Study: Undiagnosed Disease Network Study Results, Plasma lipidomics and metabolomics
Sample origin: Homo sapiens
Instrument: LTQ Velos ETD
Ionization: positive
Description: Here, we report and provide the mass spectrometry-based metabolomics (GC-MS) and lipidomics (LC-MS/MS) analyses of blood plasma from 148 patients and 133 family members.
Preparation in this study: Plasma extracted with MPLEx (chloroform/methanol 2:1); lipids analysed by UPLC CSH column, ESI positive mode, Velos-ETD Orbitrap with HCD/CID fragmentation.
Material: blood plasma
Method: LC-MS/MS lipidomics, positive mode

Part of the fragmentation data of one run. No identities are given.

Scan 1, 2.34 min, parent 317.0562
171.1331 36
177.0633 45
189.2139 39
205.2155 35
229.2804 35
240.1801 44
243.2278 48
257.1576 122
271.1467 490
272.0404 48
273.1844 59
275.2484 50
281.3394 62
282.2247 32
285.2680 47
288.9960 359
296.0339 41
298.1553 79
299.1743 999
300.1828 376

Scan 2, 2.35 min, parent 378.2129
97.0874 210
99.0033 472
101.0586 148
111.0296 132
113.0903 158
115.0822 248
123.1207 231
141.0958 134
157.0726 402
159.0932 73
248.2032 160
314.3296 71
315.2754 87
318.2675 106
332.2487 81
333.1225 73
343.2250 206
360.1363 763
361.1097 999
369.1389 231
369.8636 194
378.2088 891

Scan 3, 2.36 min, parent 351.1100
123.0590 71
151.1460 46
171.2039 38
179.1980 42
181.1240 42
193.1824 61
213.0339 39
221.1350 50
237.1496 49
251.2569 41
263.1404 52
287.2851 35
289.2765 116
291.2142 167
293.1694 170
305.1537 173
307.1322 139
309.1882 86
315.2699 133
323.3144 38
333.1944 999
334.2935 35

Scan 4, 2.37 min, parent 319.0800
99.0873 106
123.1016 51
156.9863 186
157.9714 90
165.1135 52
179.0965 70
191.2339 100
193.1827 53
219.1596 50
231.2271 78
243.2172 104
259.1208 104
261.1385 50
273.1564 162
275.2009 57
277.2789 102
283.1234 160
284.2676 91
291.1858 126
300.1805 65
301.1561 999
302.1058 557

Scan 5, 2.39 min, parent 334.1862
97.1156 314
99.0914 192
109.1376 136
113.0932 100
115.1390 185
125.1038 63
127.0599 80
131.1028 122
141.0927 132
149.0596 142
157.2019 257
167.1062 138
169.0969 228
171.1243 337
203.1787 54
257.2750 64
271.1640 81
274.2493 85
299.0853 375
302.1140 81
316.2475 566
317.1690 999

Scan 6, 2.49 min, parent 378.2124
97.0637 406
99.0546 583
101.1316 298
111.0581 301
113.1460 424
115.0706 523
123.0933 304
137.1570 164
139.1368 165
141.1360 213
142.0803 128
157.0802 576
159.1424 105
248.2167 297
261.1445 172
320.2753 108
333.2437 127
342.3107 182
343.3183 266
346.3111 127
360.3253 969
361.1905 999

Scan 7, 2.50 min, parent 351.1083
123.0384 238
179.0825 92
193.0216 111
207.0868 82
221.0623 81
223.1713 107
235.1542 89
237.1471 291
249.1237 180
251.1307 205
263.0703 282
277.1537 126
289.2330 223
291.0907 466
293.1465 368
305.2665 219
307.1704 99
315.2237 95
319.1387 197
332.3881 180
333.1670 999
334.2901 92

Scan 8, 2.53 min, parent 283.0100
89.0674 482
105.0628 43
110.9199 31
123.1275 82
133.0504 999
135.1619 36
137.1260 41
169.1976 48
177.1006 999
179.1911 43
183.1602 58
195.1538 294
209.0509 167
221.1670 137
223.0933 149
225.1824 97
237.1667 113
239.1920 181
247.2326 84
265.0708 702

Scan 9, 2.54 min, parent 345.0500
104.9924 206
127.0157 11
148.9977 24
180.9788 21
219.0400 26
227.0684 26
249.0503 31
262.9820 304
313.0220 79
345.0481 999

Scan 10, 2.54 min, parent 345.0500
262.9434 300
271.2065 12
285.1900 12
313.0065 61
327.1653 27
328.1373 46
345.0500 999

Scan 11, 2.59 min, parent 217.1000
63.0334 33
95.0476 72
105.0361 36
111.0978 119
121.0833 136
122.1508 36
133.1269 80
135.0406 52
143.1061 49
145.0511 62
155.1653 102
157.1243 92
158.0910 61
159.1264 77
173.1349 999
175.9615 95
189.0988 241
194.2043 34
199.1006 447

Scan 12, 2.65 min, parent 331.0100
98.9843 16
104.9924 71
132.9877 13
147.0025 11
172.9229 11
173.0190 12
180.9040 10
183.0629 9
203.1065 11
217.0818 10
225.0539 16
248.9663 22
249.0178 26
249.0765 10
249.1081 42
262.9820 29
269.0440 10
271.0927 20
273.1072 14
287.0556 25
298.9843 22
331.0119 999

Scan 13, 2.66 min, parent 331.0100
199.1360 59
203.1181 145
225.0468 58
227.1238 112
242.0902 48
243.1434 51
248.1821 79
249.0524 999
253.0652 77
255.0997 58
256.1500 47
257.2214 56
263.0591 237
269.1358 56
271.0742 261
273.1601 133
284.9951 81
287.0744 256
295.2387 61
298.9626 583
313.1264 443
314.1465 92

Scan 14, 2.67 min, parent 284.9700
104.9924 168
120.9663 999
123.0419 35
164.9302 58
186.9122 49
186.9959 50
197.0790 32
202.8864 597
202.9699 243

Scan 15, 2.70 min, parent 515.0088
104.9923 333
186.9957 999
268.9163 62
268.9989 479

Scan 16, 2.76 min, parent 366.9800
104.9924 113
120.9661 251
123.0418 662
137.0577 222
181.0841 125
186.9123 261
186.9956 192
193.0840 289
202.8864 999
202.9695 458
203.0294 437
209.0787 152
223.0946 108
237.1105 357
253.0871 233
265.1410 186
279.1568 217
284.8896 805
285.0705 196
285.1055 104
307.0946 296
307.1512 231

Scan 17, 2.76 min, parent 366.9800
123.0429 67
137.0657 51
179.1001 37
193.1579 39
195.1075 47
202.9920 90
207.0872 34
209.0671 51
237.1310 163
251.1358 32
253.1236 118
265.1819 102
267.1483 53
269.0008 106
279.1545 108
284.9978 999
293.2340 68
295.1978 36
307.1419 291
309.1313 86
321.1622 36
349.2448 190

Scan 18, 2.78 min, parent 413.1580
123.0419 102
137.0578 44
139.0159 40
181.0842 45
197.0793 114
209.0790 129
223.0740 126
223.0941 93
225.0533 211
239.0689 41
253.0845 144
267.1206 161
281.0800 52
281.1370 47
283.0956 178
299.0894 76
301.1415 114
325.1050 81
325.1650 117
331.1133 50
339.1205 130
413.1551 999

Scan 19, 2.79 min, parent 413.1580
181.1422 124
197.1016 189
209.1108 233
223.0938 369
225.0571 429
239.1282 127
251.1225 114
253.1161 283
255.1710 99
267.1637 427
281.1436 218
283.1287 999
297.1501 102
299.1313 250
325.1706 746
331.0774 580
339.1673 590
341.1478 147
353.1579 276
355.2871 120
381.2214 141
395.2496 316

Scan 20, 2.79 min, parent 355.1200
123.0418 255
132.9872 169
137.0365 193
139.0159 143
180.0550 252
181.0838 250
183.0633 165
191.0086 388
191.0295 916
197.0786 393
209.0577 130
209.0789 816
223.0947 449
225.0530 999
267.0649 244
267.1198 870
273.0699 246
273.1080 191
273.1432 143
281.0800 267
294.9895 153
309.0060 163

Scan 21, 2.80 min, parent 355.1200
139.0114 157
153.1080 120
181.0879 165
183.0916 98
191.0371 140
197.0729 228
209.0586 441
223.1722 266
225.0213 811
239.1839 146
241.2252 145
251.1312 132
267.0729 999
273.0504 391
281.2267 463
283.1673 127
295.0873 316
297.1471 178
309.2307 118
323.2050 141
337.1836 417
338.1726 88

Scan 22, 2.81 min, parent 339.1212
122.9980 275
137.1065 187
139.0557 124
181.0737 198
193.0721 239
195.1604 140
207.0867 125
209.0572 999
223.0687 138
225.0323 630
237.2401 121
239.1746 176
251.0930 918
257.1195 359
265.0590 361
267.1106 222
277.2505 132
279.1282 982
281.0945 284
303.3248 143
307.1425 136
321.1236 959

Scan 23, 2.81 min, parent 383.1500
121.0626 213
123.0418 999
137.0575 711
139.0160 347
180.0551 278
181.0840 458
193.0832 259
195.0993 262
209.0786 355
237.1106 421
251.1263 376
253.0856 970
267.1188 231
269.0794 259
295.0961 222
295.1522 815
301.1037 285
301.1748 242
365.3176 283

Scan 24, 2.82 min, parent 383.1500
123.0096 173
137.1129 231
139.0073 183
179.1232 121
181.1543 148
195.1204 130
209.1696 144
237.1061 118
239.1096 135
251.0709 250
253.0723 999
267.1895 156
269.1040 199
281.1536 177
295.1414 581
301.0324 433
309.1635 356
311.1330 125
323.1407 488
325.2291 194
351.1909 143
365.1811 859

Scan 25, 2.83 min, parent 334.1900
97.0647 743
99.0440 999
101.0598 660
109.0649 259
113.0596 568
115.0754 678
123.0799 282
130.0832 132
130.0909 154
131.0700 519
149.0596 163
157.0856 365
169.0865 340
210.1012 156
227.9394 159
274.1114 249
326.1545 158

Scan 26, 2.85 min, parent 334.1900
97.0906 233
99.0603 198
101.0078 214
109.0819 120
111.1085 92
113.0092 194
123.0120 94
131.0830 156
141.1870 76
149.1199 99
155.1006 109
156.9764 185
167.0885 123
169.1064 220
171.1681 205
204.1344 81
215.1334 117
274.1348 153
275.0561 204
298.9699 169
316.2004 551
317.1537 999

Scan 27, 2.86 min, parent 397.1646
121.0621 137
123.0418 551
137.0364 133
137.0576 305
179.1052 128
181.0844 150
193.0838 237
195.0990 136
207.0994 247
209.0789 999
223.0940 221
225.0533 138
237.1103 391
251.0891 144
251.1261 171
265.1045 107
267.1208 541
283.0963 388
309.1308 203
309.1685 299
323.1486 191
337.1651 142

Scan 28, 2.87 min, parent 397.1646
123.0440 172
137.0060 194
181.0465 173
193.0614 182
207.0211 262
209.0422 494
211.0857 174
223.0727 197
225.1028 249
237.0470 293
239.0594 209
251.0769 219
265.0518 242
267.0881 999
283.0853 705
309.1315 650
323.1233 504
337.1319 700
339.1316 303
351.3064 180
365.2224 181
379.2005 787

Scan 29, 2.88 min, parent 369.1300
123.0338 271
137.0623 222
179.0516 188
181.0818 217
197.0663 175
209.0805 194
223.1803 157
225.1226 122
237.0517 417
239.0347 661
251.1116 138
253.1772 174
255.1485 299
281.2038 351
287.1478 144
295.1488 408
297.1196 126
309.1508 463
311.1630 248
323.1913 193
333.2603 161
351.2374 999

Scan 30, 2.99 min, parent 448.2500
97.0923 121
99.0493 171
101.0643 80
113.0229 105
115.0580 120
123.0956 104
125.0980 61
127.0816 68
141.0590 89
155.0869 62
157.0970 117
169.0878 289
204.1815 67
301.1322 57
318.1965 244
371.0760 133
385.2758 61
397.2720 85
413.2468 308
429.4263 83
430.4232 323
431.2289 999

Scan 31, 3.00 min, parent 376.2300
97.0713 104
99.0377 343
101.1293 49
109.0632 45
111.0017 53
113.0648 102
115.0294 49
123.1610 56
125.0386 36
139.0350 36
141.0837 46
152.9677 53
157.0247 472
169.0560 70
171.1609 38
299.2337 74
301.2173 45
316.2621 61
325.1969 42
341.2391 342
358.3720 161
359.1720 999

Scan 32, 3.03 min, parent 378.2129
85.1142 147
97.0953 524
99.0211 766
101.1340 320
111.0548 249
113.0123 375
115.1033 473
123.0697 257
141.1625 210
142.1202 141
155.1042 129
157.0049 720
159.1573 125
169.1492 140
231.0771 149
248.1341 351
290.3536 139
318.2595 126
343.2104 256
359.3974 144
360.2597 880
361.1746 999

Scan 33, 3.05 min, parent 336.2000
97.1281 169
99.0788 142
101.1282 136
113.1056 47
115.1163 187
131.1376 108
157.1724 60
189.2137 56
206.1818 53
222.2132 57
248.2626 48
250.7690 45
269.1189 105
276.3028 118
277.1670 177
278.2391 82
290.2263 93
294.3048 53
300.1314 57
301.2220 69
318.2366 999
319.2342 526

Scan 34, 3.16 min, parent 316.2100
176.0799 143
184.2015 37
216.1143 999
239.1292 49
256.1350 43
257.2109 55
260.1005 74
281.1098 54
298.1322 75
299.1364 362
316.2059 681

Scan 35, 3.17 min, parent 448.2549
98.9864 117
109.0445 82
111.1015 56
113.0179 106
115.0548 153
123.0363 103
127.0436 49
137.0278 53
141.0586 77
157.0209 115
169.0829 220
181.1702 49
187.0846 58
204.0805 54
318.2281 203
371.1648 110
385.1952 54
388.2995 72
395.2212 55
413.3133 271
430.2783 259
431.2205 999

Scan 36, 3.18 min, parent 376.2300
97.0853 127
99.0418 327
101.0289 47
109.0662 69
113.0731 106
115.0754 70
123.0708 50
125.0619 50
137.0993 33
141.1340 51
156.9964 407
169.1103 71
171.1442 40
195.1541 43
299.1027 90
313.2529 34
316.0914 63
325.2456 45
331.2534 34
340.1053 41
341.1698 378
359.2172 999

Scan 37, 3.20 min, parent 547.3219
197.1436 91
211.1356 93
269.1925 95
285.1451 89
327.2371 92
341.1129 87
343.2365 132
357.1953 254
417.3227 744
449.1606 100
459.1721 221
473.2023 122
487.2870 222
489.2763 175
503.2192 159
511.1547 129
512.1704 231
515.3940 196
528.6957 207
529.4028 999
530.3212 836
538.5955 90

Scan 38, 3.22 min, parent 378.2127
97.1075 345
99.0366 476
101.0770 206
113.1341 218
115.0796 251
123.1285 235
125.0638 75
137.0541 70
139.1650 87
141.1247 148
155.1019 69
157.1671 407
165.0114 78
248.3012 225
318.2927 152
332.2909 86
342.3418 82
343.2754 210
359.2010 125
360.2608 738
361.1905 624
378.2178 999

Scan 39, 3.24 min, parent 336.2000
95.1284 120
97.0495 243
99.1331 121
111.0935 78
113.0576 166
123.1385 175
218.2637 78
220.1884 83
222.1389 80
244.8568 113
262.2986 68
273.1507 83
276.1948 202
277.1700 137
278.0970 109
284.9472 68
290.2652 101
300.0787 138
301.1078 66
318.1649 999
319.2314 802
321.7179 76

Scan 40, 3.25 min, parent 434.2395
97.0250 103
99.0517 150
109.1010 58
111.1300 60
113.0812 90
115.1330 70
123.1195 121
125.1160 45
140.9863 87
157.1003 130
167.1765 50
169.1125 75
215.1265 51
304.2490 106
357.1501 116
374.3000 52
383.2658 54
389.2628 55
399.1344 322
415.3583 124
416.2717 330
417.1918 999

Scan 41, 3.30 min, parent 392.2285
97.0688 116
99.0744 238
101.0686 65
109.0904 58
111.1512 57
113.0581 192
115.0619 137
123.0123 130
125.1577 65
127.1144 74
141.0983 64
157.0190 172
169.1268 63
262.1326 64
280.1911 79
329.2071 88
333.2019 60
341.1260 110
357.1685 340
373.2863 76
374.2962 583
375.1487 999

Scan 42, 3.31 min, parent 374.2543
111.1202 37
113.0831 52
123.0915 33
141.0962 31
146.1014 135
155.1681 41
169.1329 67
297.1349 114
299.2545 38
311.2802 42
329.3455 37
338.3900 39
339.2080 189
356.2275 176
357.2077 999

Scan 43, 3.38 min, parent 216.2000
69.0946 17
112.1389 18
128.1069 29
137.0111 32
138.9061 31
142.1280 21
143.1160 32
154.0567 25
155.0769 18
156.1142 64
157.0268 18
158.0962 77
160.0597 25
170.2107 81
173.1644 30
175.1218 132
188.2439 72
196.0096 30
198.2388 294
199.1660 345
213.1888 64
216.1999 999

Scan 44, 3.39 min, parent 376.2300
97.0161 99
99.0143 268
101.1117 45
109.0796 38
111.1386 62
113.1170 77
115.0282 67
123.1108 54
139.0901 39
141.0914 54
157.0331 403
169.0468 62
171.0269 39
209.1227 65
299.2211 60
316.1538 60
325.2910 44
331.0933 44
341.2627 282
358.2693 175
359.1478 999
376.2276 249

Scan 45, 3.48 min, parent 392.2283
97.0022 177
99.0712 281
101.0520 115
109.1324 97
111.0788 115
113.0432 211
115.1046 118
123.1273 90
141.1331 94
149.0496 85
156.9420 253
169.1735 108
279.1937 75
329.2910 124
332.2782 114
333.1779 80
341.1953 97
356.0562 89
357.2297 288
373.6772 150
374.3791 617
375.1895 999

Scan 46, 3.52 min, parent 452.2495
99.0557 458
111.0644 216
113.0512 536
123.0287 215
137.1237 110
139.0842 114
141.0256 135
156.9982 221
322.1897 162
388.2484 290
392.2411 198
393.1913 134
395.0659 162
396.1408 377
406.4668 123
416.3522 102
417.2270 176
418.2742 135
433.3441 418
434.2690 999
435.2749 517
443.6503 176

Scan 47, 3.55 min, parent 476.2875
305.1669 49
307.2837 52
319.2432 44
346.2408 64
347.2450 100
363.1184 88
377.2923 55
389.3294 100
399.7595 49
403.2633 48
415.2469 48
416.2412 43
417.2304 233
419.2953 142
420.9915 62
431.2021 86
433.1677 66
441.3053 92
442.3258 131
458.5115 101
459.3520 999
460.2767 754

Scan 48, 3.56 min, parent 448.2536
97.0911 111
99.0720 126
109.0185 109
113.0445 106
115.1327 107
123.0875 139
127.0961 76
141.0426 67
155.0369 75
157.0816 148
169.0944 224
171.1650 66
187.1403 77
204.0777 72
318.0596 365
371.2224 112
388.1910 68
412.5027 72
413.3180 272
429.4871 69
430.4450 367
431.2228 999

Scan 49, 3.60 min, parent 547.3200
255.1312 47
285.2021 47
343.2605 58
353.2490 47
357.2699 79
359.3281 49
417.2520 475
418.2457 173
427.2994 49
449.1234 99
459.3253 99
473.2251 82
485.3775 51
487.3192 215
489.3043 129
501.4102 95
503.2762 92
512.3285 234
515.3494 58
528.6789 144
529.4080 999
530.3483 856

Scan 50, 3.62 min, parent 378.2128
95.0537 263
97.0970 666
99.0710 778
101.0648 221
111.1444 392
113.0649 392
123.0688 345
131.1381 131
137.0638 145
141.1211 427
142.0812 145
155.1485 145
157.1440 426
171.1277 226
191.1259 106
248.1289 509
256.9711 109
318.1721 142
343.2474 146
360.3816 999
361.2602 933
363.2099 100

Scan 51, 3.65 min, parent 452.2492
95.0654 135
97.1209 290
99.0752 483
101.1366 110
111.1465 221
113.0442 490
115.1448 127
123.0771 264
157.0948 264
322.2072 113
388.2364 196
392.2761 321
394.1982 81
395.1990 126
396.1920 365
406.3522 124
416.4414 107
417.2769 98
418.3358 181
433.3091 190
434.2794 999
435.3343 380

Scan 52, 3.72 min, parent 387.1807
97.0222 58
105.0523 999
119.0081 97
126.9845 185
137.1233 39
145.0546 52
183.1271 53
195.1259 41
233.1188 53
255.0721 113
263.1439 158
265.2097 97
269.0694 49
281.0654 456
327.0856 112
329.1957 70
331.2122 46
341.1985 98
351.2162 44
368.2379 46
369.1934 359
370.2189 172

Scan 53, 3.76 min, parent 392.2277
97.1251 147
99.0313 234
101.0549 93
109.1162 77
113.1196 227
115.0981 125
123.1074 100
127.1234 68
137.0913 67
141.1499 65
156.9876 218
169.2080 69
304.1878 63
329.1694 124
332.1995 85
341.1736 73
356.2694 74
357.2043 267
373.3857 100
374.2758 438
375.1371 999
384.2616 76

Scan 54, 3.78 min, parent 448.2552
97.0903 120
99.0014 113
101.0655 77
109.0298 113
111.0691 86
113.0447 99
115.0173 180
123.0697 110
125.0244 90
127.0491 74
141.0588 98
157.0911 137
169.0582 255
318.1469 312
371.1998 136
385.1447 72
392.1418 74
403.2238 70
413.1826 297
429.3391 101
430.3675 328
431.1941 999

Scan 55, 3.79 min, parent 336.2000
95.0589 57
97.1250 136
99.1202 61
101.1145 67
113.1483 65
115.1388 79
125.1287 59
137.1703 73
151.1440 62
157.0912 68
215.1991 63
222.1883 94
248.2191 81
274.2142 60
276.2108 169
278.1707 90
290.1825 158
300.2436 218
301.1757 154
308.2040 62
318.1777 999
319.1649 608

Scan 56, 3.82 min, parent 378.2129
95.1194 99
97.0420 409
99.0523 564
112.9789 336
115.1252 404
123.1180 290
131.1332 79
137.0577 92
141.1272 292
142.1724 90
155.1955 129
157.0525 598
171.0891 104
231.2709 125
248.2392 329
284.0884 72
318.1612 207
343.2073 206
359.3440 88
360.1984 844
361.1385 945
378.2117 999

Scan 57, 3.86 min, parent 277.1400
149.0236 999
161.0599 34
175.0757 133
203.0707 117
221.0812 55
277.1428 159

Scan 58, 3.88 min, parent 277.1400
56.9548 42
149.0377 840
165.1757 72
203.0904 999
205.0345 441
221.0993 104
231.2643 34
241.1715 35
259.1584 199
260.1695 37

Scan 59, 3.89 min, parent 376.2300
99.0432 400
111.0377 73
113.0519 86
115.1339 88
123.0235 68
125.0534 62
127.0951 36
139.1846 34
141.1185 48
151.1739 35
157.0455 522
169.0665 88
181.1834 37
299.0208 90
301.1401 44
316.1636 65
325.2325 39
341.1496 347
357.3119 43
358.3893 282
359.1627 999
359.7929 69

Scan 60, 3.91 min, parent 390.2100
99.0598 78
101.0322 32
109.0449 51
111.0479 49
115.0599 42
123.0713 49
125.0723 36
127.1145 31
141.1263 36
157.0603 99
169.0788 64
201.1224 40
260.2681 68
313.1906 84
315.1438 32
327.0303 59
330.2296 57
345.2908 47
354.3237 45
355.2060 223
372.3873 299
373.1980 999

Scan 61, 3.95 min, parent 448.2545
97.0543 101
99.0992 148
109.0806 118
111.0703 94
113.1104 99
115.0989 129
123.0628 154
137.1567 71
141.1106 102
157.0486 131
169.0872 213
204.2333 80
318.2149 301
371.2855 121
381.3161 80
385.2511 75
392.2026 204
403.3273 90
413.1557 323
429.4180 143
430.4399 387
431.2393 999

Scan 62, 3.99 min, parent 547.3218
285.2179 45
286.1873 37
357.2166 37
371.3074 42
417.2033 500
418.2517 240
433.2282 47
443.2727 37
447.4582 42
459.2431 86
471.1966 39
484.4902 41
487.2098 98
489.2193 84
501.3663 40
503.3557 57
511.3480 51
512.2582 88
515.3362 47
529.2851 999
530.2988 749
538.6266 67

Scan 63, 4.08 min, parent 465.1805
331.1563 41
377.2147 32
387.1976 616
409.0996 752
433.1790 999
447.3036 66
